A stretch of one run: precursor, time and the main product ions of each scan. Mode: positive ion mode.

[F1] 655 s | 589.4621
91.055:15 117.095:17 133.088:16 155.051:14 233.243:13 279.118:14 293.210:16 310.310:21 311.275:13 313.202:15 448.241:13 487.321:14 498.310:14 587.550:100

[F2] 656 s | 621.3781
97.105:29 264.269:100 265.271:21 282.278:31 313.180:60 340.359:24 362.304:44 477.008:28 491.328:18 553.390:47 555.381:25 558.012:29 619.368:85 619.422:22

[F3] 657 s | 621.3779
208.895:12 252.270:13 264.267:100 265.272:24 266.275:12 282.281:24 313.184:16 314.181:21 351.951:13 352.962:13 477.992:22 555.385:12 558.014:20 619.367:54

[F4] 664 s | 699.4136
80.950:13 120.970:6 166.110:5 184.090:5 186.125:6 203.135:5 319.208:6 389.249:5 400.209:5 476.009:5 579.520:5 588.528:5 697.590:6 699.415:100

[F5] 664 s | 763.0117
101.098:19 175.132:20 184.074:100 215.182:19 235.164:22 322.231:17 331.213:17 425.302:18 429.283:22 527.353:18 616.578:22 759.578:16 760.471:16 760.597:21

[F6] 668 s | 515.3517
125.091:13 184.893:14 256.816:12 256.978:13 257.230:11 262.862:15 287.834:13 336.797:14 336.830:11 359.813:12 363.784:13 469.422:12 512.934:14 515.356:100

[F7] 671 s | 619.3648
172.071:22 182.976:25 264.269:100 282.276:30 290.011:22 413.967:22 540.011:25 541.111:26 573.364:29 616.497:25 617.539:26 617.704:24 619.360:88 619.366:65

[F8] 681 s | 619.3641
139.884:41 189.095:44 209.119:46 264.268:100 282.283:67 361.263:42 367.295:44 415.983:85 457.968:41 540.004:81 549.214:42 558.031:48 573.358:49 619.367:95

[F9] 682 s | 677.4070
248.014:16 263.249:15 283.287:15 292.303:17 309.349:18 310.308:15 312.285:15 362.856:15 491.402:16 549.317:17 572.993:18 597.308:15 675.455:17 677.409:100

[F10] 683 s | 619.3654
228.128:21 232.124:20 252.264:19 253.279:19 262.247:33 264.240:23 264.269:78 311.299:21 405.231:22 477.986:23 540.013:26 573.366:25 616.595:26 619.363:100

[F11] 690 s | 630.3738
109.103:54 178.137:48 181.948:37 203.123:42 226.956:53 286.990:35 288.207:50 341.182:42 389.258:42 390.341:40 465.164:38 525.923:47 616.505:39 630.371:100

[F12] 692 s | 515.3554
82.948:18 147.997:13 217.117:14 255.162:16 264.276:13 265.282:18 280.997:14 284.269:12 318.793:13 363.788:19 369.207:13 399.188:13 472.265:13 515.353:100

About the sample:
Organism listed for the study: Homo sapiens
Mass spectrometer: maXis
Preparation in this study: Isolates cultured in artificial sputum medium in multiwell plates, extracted and analysed by LC-MS/MS on a maXis qTOF.
Medium: artificial sputum medium
Material: culture
Title: CF Strains ASM Media
Tags: Cystic Fibrosis, isolates, pathogen
